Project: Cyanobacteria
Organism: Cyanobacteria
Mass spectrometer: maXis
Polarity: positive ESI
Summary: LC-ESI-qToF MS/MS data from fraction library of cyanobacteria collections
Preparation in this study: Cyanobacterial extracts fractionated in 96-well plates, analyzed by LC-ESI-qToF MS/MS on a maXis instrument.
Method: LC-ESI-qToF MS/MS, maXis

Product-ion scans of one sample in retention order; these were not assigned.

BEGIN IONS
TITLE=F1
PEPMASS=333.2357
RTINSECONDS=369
206.1325 11
245.1513 17
246.1561 10
258.2813 7
259.1693 16
287.1620 100
288.1659 15
315.1878 12
316.2029 8
331.1875 12
END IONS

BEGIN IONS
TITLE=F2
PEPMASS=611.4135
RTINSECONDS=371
206.1272 11
287.1614 67
288.1661 16
301.1398 87
302.1416 15
315.1942 20
316.2016 8
333.2043 100
334.2072 31
609.4129 10
END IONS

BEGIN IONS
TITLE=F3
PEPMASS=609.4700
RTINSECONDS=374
206.1285 24
209.1188 18
247.1272 25
287.1661 13
299.1996 18
301.1410 74
302.1411 28
315.1924 26
333.2009 100
334.2051 35
END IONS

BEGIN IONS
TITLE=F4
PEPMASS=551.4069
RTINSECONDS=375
47.0267 61
186.0847 50
188.0604 51
247.1570 51
259.1129 48
287.1430 60
295.1380 65
377.6926 50
457.2254 45
465.2542 100
END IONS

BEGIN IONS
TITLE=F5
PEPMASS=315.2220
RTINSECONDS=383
108.0866 35
116.9881 36
143.0891 43
160.9786 37
201.1463 50
230.0685 35
294.1040 44
295.1286 37
313.1765 100
313.2214 37
END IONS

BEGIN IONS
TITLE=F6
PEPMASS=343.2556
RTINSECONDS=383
107.0857 74
141.0684 88
183.1169 85
184.1253 94
215.8920 77
221.0297 75
275.9698 77
302.1636 80
306.1820 100
314.0657 94
END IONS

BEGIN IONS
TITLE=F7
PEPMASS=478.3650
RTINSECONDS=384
125.8777 49
201.0250 48
280.0637 44
301.2029 43
330.0832 42
333.1775 50
377.0945 42
434.2587 100
449.2841 48
478.3698 51
END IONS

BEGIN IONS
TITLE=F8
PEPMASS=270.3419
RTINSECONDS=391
155.1080 70
162.9967 68
199.0801 100
204.0745 70
219.0313 78
221.0856 84
230.9655 67
236.1958 73
END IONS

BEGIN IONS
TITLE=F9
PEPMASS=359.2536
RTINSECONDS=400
188.2131 52
203.1060 48
231.1311 57
232.1488 44
249.1942 44
253.1928 44
288.9294 46
289.0746 47
313.1723 100
357.1465 45
END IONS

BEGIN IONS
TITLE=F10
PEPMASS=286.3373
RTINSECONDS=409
97.0614 34
127.1419 28
141.1628 29
194.1115 30
218.1046 30
225.1632 30
236.0704 31
253.1870 27
268.2974 55
284.2936 100
END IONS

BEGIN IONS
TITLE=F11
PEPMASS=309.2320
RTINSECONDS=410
44.9877 74
117.0721 100
131.0873 86
143.0844 63
165.0560 88
186.9249 61
221.1552 61
242.1224 81
243.1797 63
270.2780 61
END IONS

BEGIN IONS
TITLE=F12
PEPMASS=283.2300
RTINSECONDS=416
128.0636 88
135.0441 100
161.0922 86
171.9438 66
194.8915 90
195.1193 66
222.0750 73
225.1157 75
239.0915 68
251.2067 71
END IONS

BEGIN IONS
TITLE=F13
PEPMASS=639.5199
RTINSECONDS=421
258.9405 5
317.2084 100
318.2130 32
319.2085 7
342.2061 5
343.2238 7
345.2379 19
346.2437 5
487.1225 5
594.6777 5
END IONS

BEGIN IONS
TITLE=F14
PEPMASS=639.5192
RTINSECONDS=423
288.9265 7
299.1273 8
305.2459 8
315.1877 10
317.2080 100
318.2128 20
345.2361 10
361.2386 10
409.9179 7
575.4036 7
END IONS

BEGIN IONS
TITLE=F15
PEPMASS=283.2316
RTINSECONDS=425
111.1196 87
119.0850 87
181.1032 76
193.0543 91
205.9580 98
223.1469 89
227.1415 89
238.9471 100
245.1225 93
268.3091 89
END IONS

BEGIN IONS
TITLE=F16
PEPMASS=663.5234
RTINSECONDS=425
317.2070 43
318.2114 19
342.2124 9
343.2260 17
345.2408 100
346.2366 10
369.2418 31
370.2537 11
371.2485 13
503.6516 8
END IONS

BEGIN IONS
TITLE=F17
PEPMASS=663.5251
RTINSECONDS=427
317.2097 40
318.2129 10
340.1913 5
341.2099 6
342.2147 6
343.2232 19
345.2403 100
346.2429 17
369.2390 31
370.2419 7
END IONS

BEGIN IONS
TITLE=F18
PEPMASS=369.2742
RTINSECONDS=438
117.0742 28
133.0556 27
183.1217 29
288.1484 37
297.1306 28
320.2051 29
349.2216 28
358.7449 32
366.9313 30
367.2220 100
END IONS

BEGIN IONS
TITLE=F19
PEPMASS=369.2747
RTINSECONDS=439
120.0790 9
185.0898 9
224.1042 10
267.0451 10
268.1355 9
281.1194 11
329.1935 11
335.6981 12
367.2235 100
367.2807 10
END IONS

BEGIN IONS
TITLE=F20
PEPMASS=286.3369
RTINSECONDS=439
97.0201 90
110.1043 88
146.1057 82
213.1549 96
215.1465 86
253.0980 90
255.1406 82
257.0957 78
257.9674 100
269.0975 78
END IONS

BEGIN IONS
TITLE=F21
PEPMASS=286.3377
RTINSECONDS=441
107.0791 71
131.0867 86
137.0557 90
159.1178 79
161.0966 89
193.0965 73
221.1471 75
221.9378 90
268.3007 100
276.7029 62
END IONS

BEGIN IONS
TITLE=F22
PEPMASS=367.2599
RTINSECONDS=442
105.0708 82
121.1035 95
130.0817 75
137.0603 95
175.1514 92
222.1245 82
224.1604 100
315.1548 87
346.2233 88
365.2040 100
END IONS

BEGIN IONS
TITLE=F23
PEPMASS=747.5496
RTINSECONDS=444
189.0902 10
217.1181 9
218.1275 11
219.0989 36
259.1316 25
260.1297 12
361.1870 9
367.2245 9
385.2337 100
386.2353 24
END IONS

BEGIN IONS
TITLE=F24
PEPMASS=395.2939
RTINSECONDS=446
191.0021 79
201.1032 79
255.1366 93
265.1073 74
288.1212 75
299.1677 74
317.1326 100
324.0475 74
364.2224 75
373.2314 82
END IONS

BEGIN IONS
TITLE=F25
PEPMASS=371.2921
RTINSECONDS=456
143.0810 17
180.0698 17
213.1338 18
255.1746 22
305.1642 17
306.6780 22
309.2174 27
345.8414 17
369.1631 20
369.2386 100
END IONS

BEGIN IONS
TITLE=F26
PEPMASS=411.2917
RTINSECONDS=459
167.0660 7
248.1394 6
277.1530 6
287.1587 8
295.1673 7
353.2082 8
365.2088 100
366.2115 28
393.2404 28
394.2433 10
END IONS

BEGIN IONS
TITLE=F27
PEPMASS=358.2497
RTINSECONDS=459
118.0658 42
157.0983 51
171.1151 57
182.1127 38
213.1715 41
220.9314 59
234.1684 43
315.1891 65
343.2228 44
356.2691 100
END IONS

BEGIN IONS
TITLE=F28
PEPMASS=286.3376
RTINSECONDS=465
122.1041 53
143.0813 58
204.1051 58
243.1285 50
253.0945 58
267.2085 51
268.3027 51
284.1530 53
284.2014 53
284.2980 100
END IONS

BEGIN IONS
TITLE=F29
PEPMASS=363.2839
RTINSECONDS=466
131.0888 12
234.1559 21
274.1540 12
275.1605 100
276.1644 43
277.1704 9
302.2242 11
345.2424 15
346.2437 11
361.2348 9
END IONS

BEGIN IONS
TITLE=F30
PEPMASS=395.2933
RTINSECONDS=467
173.1320 26
182.1024 32
217.0210 26
256.1996 26
267.2040 26
271.9441 27
277.2193 29
319.2263 31
325.1908 38
393.2382 100
END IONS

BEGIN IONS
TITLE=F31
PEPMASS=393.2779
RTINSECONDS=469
133.0991 74
136.0628 74
192.9401 80
235.0650 83
253.8706 77
294.0754 72
301.8199 85
311.9628 80
364.1805 80
391.2489 100
END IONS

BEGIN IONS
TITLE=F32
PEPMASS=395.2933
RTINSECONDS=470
179.1582 23
199.1131 22
215.1404 19
222.1423 19
302.1829 23
308.8953 21
313.6977 22
347.1866 20
379.1975 21
393.2388 100
END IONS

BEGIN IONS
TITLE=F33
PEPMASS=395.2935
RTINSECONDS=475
175.1304 23
199.1161 25
212.1392 27
236.0331 21
293.2336 29
298.1602 22
323.8935 21
339.2983 30
357.1561 23
393.2378 100
END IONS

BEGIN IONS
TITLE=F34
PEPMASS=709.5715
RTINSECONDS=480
345.2397 100
346.2433 33
347.2450 5
369.2371 7
371.2648 4
387.2483 17
END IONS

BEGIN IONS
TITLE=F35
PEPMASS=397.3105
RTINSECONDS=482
166.0759 23
238.8648 24
279.1628 22
303.1992 23
333.1853 31
357.1416 30
378.7348 25
387.3837 27
394.2416 29
395.2545 100
END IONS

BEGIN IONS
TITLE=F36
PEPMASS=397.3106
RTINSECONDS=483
166.0504 14
175.0164 14
209.0861 18
304.1738 14
310.1648 11
325.1824 12
331.2273 14
334.9530 11
357.1620 12
395.2528 100
END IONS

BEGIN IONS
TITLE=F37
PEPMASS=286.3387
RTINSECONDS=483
111.1375 66
117.0689 59
120.0892 58
137.1017 62
142.1730 77
205.9505 60
207.1844 69
220.9365 69
244.9801 65
284.2970 100
END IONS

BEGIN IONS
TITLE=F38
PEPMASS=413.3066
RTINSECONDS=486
245.1176 36
253.1562 47
285.1455 41
286.1566 35
286.1922 38
327.1960 100
367.2230 39
371.1627 36
393.2431 40
411.2475 61
END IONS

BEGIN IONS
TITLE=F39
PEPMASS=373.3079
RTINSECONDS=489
169.1009 16
189.1607 12
201.1594 15
205.1219 12
215.1426 15
227.1739 12
303.1374 12
307.2126 12
328.2373 14
371.2554 100
END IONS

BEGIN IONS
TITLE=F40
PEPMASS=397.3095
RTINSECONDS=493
197.0880 65
198.1509 67
200.1220 51
245.1488 52
262.9236 48
276.1367 58
329.2574 51
338.3050 58
377.3741 54
395.2535 100
END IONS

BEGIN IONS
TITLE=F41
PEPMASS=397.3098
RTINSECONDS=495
64.9010 33
158.9682 35
159.1299 24
214.9182 27
217.1232 27
298.1629 26
327.1810 25
328.1354 30
382.4039 25
395.2555 100
END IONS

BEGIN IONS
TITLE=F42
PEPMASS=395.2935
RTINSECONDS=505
132.9846 51
194.9383 58
226.1643 62
263.1642 65
322.3382 58
329.6740 51
331.1859 48
357.2010 100
393.2026 85
393.2370 57
END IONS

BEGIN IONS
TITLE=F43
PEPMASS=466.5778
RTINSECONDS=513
170.0390 67
187.8314 100
261.9134 73
262.9126 81
270.3264 79
296.0824 83
339.1650 89
352.2665 79
396.8344 79
464.4742 71
END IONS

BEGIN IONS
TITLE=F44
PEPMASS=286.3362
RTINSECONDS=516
97.0693 46
109.0630 37
126.8483 45
127.0926 47
207.1908 45
220.9393 76
242.0199 47
255.2428 42
268.2977 91
284.2957 100
END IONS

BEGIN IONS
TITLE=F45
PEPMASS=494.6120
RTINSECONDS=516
166.0850 76
215.1207 64
226.9613 81
232.1221 64
266.1458 90
312.1993 66
380.1914 100
425.1555 91
437.2487 75
492.2889 69
END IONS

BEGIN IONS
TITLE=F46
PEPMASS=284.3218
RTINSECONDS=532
109.0983 52
141.1226 66
163.1415 57
198.2247 54
217.0773 54
223.9943 54
235.0473 61
268.2959 100
273.8514 56
279.8535 55
END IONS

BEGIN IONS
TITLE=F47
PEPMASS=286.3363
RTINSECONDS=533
136.0170 5
139.1302 4
189.1704 4
238.9408 4
240.8546 5
267.9278 4
284.2955 100
END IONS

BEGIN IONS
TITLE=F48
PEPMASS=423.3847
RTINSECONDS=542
133.0837 28
140.0584 30
249.9141 28
273.1469 30
288.9221 100
289.0104 30
289.9380 36
327.8736 40
375.3065 36
382.8256 34
END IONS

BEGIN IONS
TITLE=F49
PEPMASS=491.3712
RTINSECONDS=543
116.0514 76
145.0255 72
184.8896 65
226.9651 74
288.9214 72
301.8100 78
381.2986 100
406.1672 87
435.6890 71
443.1897 69
END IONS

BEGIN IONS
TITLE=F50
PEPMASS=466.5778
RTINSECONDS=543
128.9541 74
155.0655 65
214.2543 66
220.9372 100
232.2155 65
241.2739 63
275.1035 63
327.6860 78
403.2449 66
463.2809 63
END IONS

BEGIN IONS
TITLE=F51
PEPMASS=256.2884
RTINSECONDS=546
109.0998 100
117.0907 78
123.1239 68
130.9953 75
134.1038 72
186.0541 69
196.2091 89
205.1635 68
211.7881 75
225.1800 83
END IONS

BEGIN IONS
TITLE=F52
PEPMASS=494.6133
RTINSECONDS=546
226.9474 69
244.1404 43
254.1459 59
270.3172 61
288.9227 100
290.9338 47
363.7849 44
415.4125 55
484.9062 51
492.3391 52
END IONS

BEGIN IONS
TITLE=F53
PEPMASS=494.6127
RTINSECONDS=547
226.9552 100
242.2788 52
249.0774 53
266.8818 49
298.1150 64
318.8066 48
332.8161 54
341.9232 48
385.2380 48
427.3717 52
END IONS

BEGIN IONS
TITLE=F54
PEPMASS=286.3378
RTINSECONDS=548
133.1034 44
133.9127 38
149.0930 46
186.1112 37
220.9279 42
224.2108 53
232.8946 48
252.8599 37
253.2302 55
284.2954 100
END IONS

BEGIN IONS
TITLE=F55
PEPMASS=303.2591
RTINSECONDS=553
65.0550 61
149.1026 60
203.0684 74
235.1284 55
256.0526 58
284.1791 73
300.7134 58
301.1345 58
301.1833 100
301.3216 58
END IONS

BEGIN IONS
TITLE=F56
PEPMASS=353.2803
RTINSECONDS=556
162.9037 86
239.2397 84
258.2274 79
282.2826 88
301.9008 79
307.2484 79
310.2550 98
331.2046 100
331.3040 81
345.2369 88
END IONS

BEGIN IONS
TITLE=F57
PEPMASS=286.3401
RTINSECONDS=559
131.0879 62
163.1524 65
187.1429 66
208.9903 60
230.0445 92
233.2545 77
245.1878 74
252.8487 86
268.2977 100
284.2848 77
END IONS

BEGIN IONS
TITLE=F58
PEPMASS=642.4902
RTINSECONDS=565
135.9295 86
220.9362 100
226.9466 72
282.2722 80
301.2129 67
310.8578 72
424.9004 70
465.7352 73
492.9103 66
504.8738 69
END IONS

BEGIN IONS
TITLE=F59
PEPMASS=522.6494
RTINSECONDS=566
216.9226 78
226.9527 88
235.1455 75
306.8889 81
427.1223 85
448.0143 78
452.8367 88
490.3208 100
520.3250 75
520.4883 83
END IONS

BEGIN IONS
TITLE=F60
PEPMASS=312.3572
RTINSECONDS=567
144.1296 85
148.1149 90
175.9492 81
235.1368 79
237.1027 79
271.1001 83
280.1907 100
293.2043 75
310.1607 100
310.3325 75
END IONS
